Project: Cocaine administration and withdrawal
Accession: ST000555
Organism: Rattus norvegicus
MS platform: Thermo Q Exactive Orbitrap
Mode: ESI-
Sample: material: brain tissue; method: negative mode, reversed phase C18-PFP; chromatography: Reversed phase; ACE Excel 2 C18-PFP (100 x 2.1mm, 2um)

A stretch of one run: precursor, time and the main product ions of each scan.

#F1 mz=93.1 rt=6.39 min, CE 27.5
ProductMz: 92.9, 92.0
RelativeIntensity: 1000, 35

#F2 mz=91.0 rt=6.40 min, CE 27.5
ProductMz: 90.9, 71.0, 59.0, 89.0
RelativeIntensity: 1000, 123, 69, 46

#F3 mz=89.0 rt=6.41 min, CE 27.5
ProductMz: 88.9, 87.9
RelativeIntensity: 1000, 42

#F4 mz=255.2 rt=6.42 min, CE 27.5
ProductMz: 236.8, 255.1, 211.0, 238.0, 232.7
RelativeIntensity: 1000, 145, 59, 28, 20

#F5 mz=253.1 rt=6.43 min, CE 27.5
ProductMz: 234.9, 236.0, 253.0, 234.1, 244.0, 231.0, 209.1, 208.0, 240.2, 123.0
RelativeIntensity: 1000, 165, 140, 135, 75, 65, 56, 25, 24, 20

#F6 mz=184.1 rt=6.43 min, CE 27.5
ProductMz: 139.0, 88.9, 165.0, 141.0, 150.4, 101.1, 153.1, 140.0, 168.0, 167.1, 154.9, 110.7, 97.2, 154.2, 56.9, 157.0, 124.9, 123.9, 121.0, 178.1, 112.8, 71.0, 69.2, 115.2, 166.3, 155.9
RelativeIntensity: 1000, 953, 490, 419, 142, 136, 113, 106, 105, 86, 83, 81, 79, 73, 59, 49, 38, 37, 30, 29, 28, 26, 25, 23, 23, 20

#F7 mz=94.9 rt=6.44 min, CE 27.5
ProductMz: 94.9
RelativeIntensity: 1000

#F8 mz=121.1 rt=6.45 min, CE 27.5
ProductMz: 121.0, 77.0, 93.1
RelativeIntensity: 1000, 29, 13

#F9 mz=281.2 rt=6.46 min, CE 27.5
ProductMz: 263.0, 236.9, 271.9, 272.7, 281.0, 259.0, 266.9, 223.8, 264.2, 218.9, 195.2, 255.2, 160.0, 235.0, 143.0, 276.7, 271.3, 258.0, 221.1, 197.3, 232.1, 212.6, 252.0, 254.4, 249.9, 239.7, 238.1, 191.1, 243.9, 208.3, 260.0
RelativeIntensity: 1000, 986, 834, 819, 635, 562, 454, 421, 416, 359, 271, 258, 200, 180, 152, 139, 132, 129, 116, 108, 101, 99, 95, 91, 71, 69, 65, 62, 58, 43, 39

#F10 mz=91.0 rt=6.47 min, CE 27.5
ProductMz: 90.9, 71.0, 59.0, 89.0, 61.0
RelativeIntensity: 1000, 65, 60, 26, 3

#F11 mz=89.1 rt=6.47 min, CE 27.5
ProductMz: 88.9, 88.1
RelativeIntensity: 1000, 59

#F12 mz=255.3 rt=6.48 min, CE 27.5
ProductMz: 236.9, 255.0, 235.9, 247.0, 238.0, 245.8, 212.1, 123.0
RelativeIntensity: 1000, 185, 99, 73, 63, 62, 25, 21

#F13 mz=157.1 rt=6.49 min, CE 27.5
ProductMz: 157.0, 113.1, 139.1, 138.4, 85.2, 112.0, 111.0, 127.9, 87.1, 140.2, 71.1, 115.1, 129.0, 102.0
RelativeIntensity: 1000, 109, 82, 50, 44, 30, 17, 15, 13, 12, 10, 6, 6, 6

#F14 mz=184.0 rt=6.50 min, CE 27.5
ProductMz: 139.0, 165.0, 89.1, 167.5, 184.2, 140.0, 162.1, 101.1, 124.3, 69.0, 121.0, 166.1, 125.0, 108.9, 150.9, 57.0, 153.8, 155.0, 149.9, 137.0, 152.9, 141.1, 102.3, 96.9, 110.2, 91.9, 85.1, 182.0, 122.9, 142.0, 110.9
RelativeIntensity: 1000, 920, 402, 217, 195, 183, 172, 171, 161, 161, 140, 139, 122, 88, 74, 56, 49, 45, 44, 40, 38, 36, 33, 32, 31, 27, 27, 24, 24, 23, 22

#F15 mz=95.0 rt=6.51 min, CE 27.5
ProductMz: 94.8, 65.0
RelativeIntensity: 1000, 1

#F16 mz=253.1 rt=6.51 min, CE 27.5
ProductMz: 234.9, 252.8, 234.0, 235.9, 231.2, 243.8, 242.9, 209.0, 240.2, 241.0, 221.1
RelativeIntensity: 1000, 237, 200, 102, 53, 51, 48, 34, 33, 28, 26

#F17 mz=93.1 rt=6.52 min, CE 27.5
ProductMz: 92.9
RelativeIntensity: 1000

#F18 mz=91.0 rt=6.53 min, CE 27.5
ProductMz: 90.9, 70.9, 89.0, 59.0
RelativeIntensity: 1000, 105, 61, 58

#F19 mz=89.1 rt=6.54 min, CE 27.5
ProductMz: 88.9
RelativeIntensity: 1000

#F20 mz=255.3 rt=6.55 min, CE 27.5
ProductMz: 236.9, 255.1, 246.8, 245.7, 237.9, 235.8, 197.0, 227.0, 210.9, 241.2, 234.3
RelativeIntensity: 1000, 205, 132, 103, 83, 69, 35, 32, 24, 23, 21

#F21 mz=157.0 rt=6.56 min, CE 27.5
ProductMz: 157.0, 139.0, 112.9, 100.9, 111.1, 126.9, 140.0, 138.1, 125.9
RelativeIntensity: 1000, 60, 44, 13, 13, 9, 7, 7, 6

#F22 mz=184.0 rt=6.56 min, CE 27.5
ProductMz: 139.1, 89.0, 165.0, 140.2, 155.0, 110.9, 68.9, 113.0, 122.2, 101.0, 154.0, 96.9, 124.8, 166.9, 92.0, 120.8, 166.1, 141.2, 147.3, 78.9, 126.1, 109.1, 174.9, 126.9, 57.2, 107.0
RelativeIntensity: 1000, 924, 432, 236, 169, 161, 150, 135, 114, 110, 106, 102, 101, 92, 86, 85, 81, 79, 51, 41, 39, 38, 34, 22, 21, 20

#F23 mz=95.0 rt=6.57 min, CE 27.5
ProductMz: 94.9, 94.2
RelativeIntensity: 1000, 53

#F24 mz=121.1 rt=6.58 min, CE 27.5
ProductMz: 120.9, 77.0, 89.1, 101.1
RelativeIntensity: 1000, 31, 14, 7

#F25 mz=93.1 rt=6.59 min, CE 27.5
ProductMz: 92.9
RelativeIntensity: 1000

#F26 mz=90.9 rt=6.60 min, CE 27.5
ProductMz: 91.0, 70.9, 58.9, 89.0
RelativeIntensity: 1000, 95, 62, 27

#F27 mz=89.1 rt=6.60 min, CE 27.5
ProductMz: 88.9, 88.0
RelativeIntensity: 1000, 71

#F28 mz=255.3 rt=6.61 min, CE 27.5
ProductMz: 236.9, 255.1, 245.8, 238.0, 235.9, 246.7, 210.9, 223.1, 240.9, 199.0, 232.3, 195.9
RelativeIntensity: 1000, 313, 292, 94, 85, 56, 55, 47, 35, 32, 21, 20

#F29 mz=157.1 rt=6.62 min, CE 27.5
ProductMz: 157.1, 113.0, 139.1, 114.9, 111.1, 96.2, 128.0, 100.9, 120.3, 127.1, 86.8, 102.0, 125.9, 138.0
RelativeIntensity: 1000, 65, 64, 15, 15, 14, 12, 12, 11, 10, 10, 9, 8, 8

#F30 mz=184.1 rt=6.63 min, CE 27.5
ProductMz: 139.0, 165.0, 89.0, 166.0, 167.1, 100.9, 69.0, 153.0, 140.0, 141.0, 142.2, 142.9, 125.0, 151.3, 82.6, 155.3, 184.2, 174.0, 157.0, 97.1, 121.1, 73.2, 124.2, 110.1, 123.3, 91.9
RelativeIntensity: 1000, 772, 660, 218, 147, 129, 116, 100, 91, 84, 79, 70, 64, 62, 60, 56, 56, 54, 44, 39, 39, 32, 29, 25, 25, 23

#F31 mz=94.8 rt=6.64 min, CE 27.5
ProductMz: 94.9, 94.1
RelativeIntensity: 1000, 116

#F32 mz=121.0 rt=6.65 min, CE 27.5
ProductMz: 120.9, 77.0
RelativeIntensity: 1000, 28

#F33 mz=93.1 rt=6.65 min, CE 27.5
ProductMz: 92.9
RelativeIntensity: 1000

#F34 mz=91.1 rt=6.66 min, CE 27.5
ProductMz: 90.9, 71.0, 58.9, 89.0
RelativeIntensity: 1000, 68, 61, 32

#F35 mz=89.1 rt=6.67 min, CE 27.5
ProductMz: 88.9
RelativeIntensity: 1000

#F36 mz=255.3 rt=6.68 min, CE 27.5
ProductMz: 236.9, 246.9, 255.1, 211.1, 245.2, 182.9, 211.9, 237.9, 235.9, 199.0, 193.0, 245.9, 194.1
RelativeIntensity: 1000, 254, 133, 97, 93, 58, 43, 41, 39, 30, 22, 21, 20

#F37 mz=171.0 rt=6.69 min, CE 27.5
ProductMz: 171.1, 127.1, 153.0, 152.0, 125.9, 128.1, 125.0, 138.9, 97.3, 74.9, 106.1, 153.6, 109.0, 96.1, 87.1, 141.0, 115.3, 137.9, 154.3, 123.9
RelativeIntensity: 1000, 342, 141, 83, 78, 62, 44, 33, 32, 28, 25, 21, 19, 14, 13, 13, 13, 11, 11, 11

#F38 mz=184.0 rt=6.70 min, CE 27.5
ProductMz: 165.0, 139.0, 89.1, 96.8, 183.6, 139.9, 168.0, 141.0, 166.1, 68.9, 154.0, 110.8, 83.0, 113.1, 123.1, 137.4, 58.9, 86.2, 155.3, 157.8, 157.0, 127.0, 106.9, 100.9
RelativeIntensity: 1000, 950, 344, 168, 99, 95, 87, 85, 77, 75, 72, 71, 57, 50, 50, 48, 44, 36, 33, 30, 30, 28, 23, 20

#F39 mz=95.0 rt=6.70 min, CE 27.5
ProductMz: 94.9, 93.8
RelativeIntensity: 1000, 58

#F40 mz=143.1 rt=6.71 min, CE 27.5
ProductMz: 143.0, 125.0, 99.1, 113.9, 97.1, 115.1, 113.0, 123.9, 97.9, 122.1
RelativeIntensity: 1000, 79, 59, 25, 16, 11, 8, 7, 7, 5
